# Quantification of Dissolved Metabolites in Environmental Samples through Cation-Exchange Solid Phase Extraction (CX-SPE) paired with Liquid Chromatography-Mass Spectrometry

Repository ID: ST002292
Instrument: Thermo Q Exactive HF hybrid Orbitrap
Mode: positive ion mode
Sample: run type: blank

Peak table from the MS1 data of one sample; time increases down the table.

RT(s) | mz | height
255 | 370.233 | 1.6e4
256 | 371.092 | 3.3e4
256 | 209.154 | 3.2e4
256 | 398.993 | 2.6e4
256 | 154.086 | 2.4e4
256 | 412.992 | 2.4e4
256 | 82.053 | 2.4e4
256 | 164.093 | 2.0e4
256 | 289.248 | 1.9e4
256 | 117.102 | 1.8e4
256 | 152.118 | 1.7e4
256 | 245.095 | 1.7e4
257 | 475.297 | 2.8e4
257 | 155.087 | 2.7e4
257 | 251.985 | 2.2e4
257 | 234.185 | 1.8e4
257 | 381.109 | 1.7e4
257 | 273.146 | 1.5e4
257 | 100.051 | 1.5e4
257 | 314.017 | 1.4e4
258 | 366.210 | 2.5e4
258 | 416.020 | 2.4e4
258 | 345.180 | 1.9e4
258 | 357.967 | 1.8e4
258 | 130.061 | 1.7e4
258 | 421.048 | 1.4e4
258 | 170.096 | 1.4e4
259 | 224.092 | 1.8e4
260 | 313.143 | 3.0e4
260 | 94.053 | 1.9e4
260 | 280.169 | 1.9e4
260 | 233.915 | 1.8e4
260 | 288.144 | 1.7e4
260 | 141.102 | 1.5e4
261 | 136.021 | 6.2e4
261 | 410.183 | 2.2e4
261 | 352.321 | 1.8e4
261 | 181.108 | 1.7e4
262 | 405.199 | 9.7e4
262 | 388.196 | 2.1e4
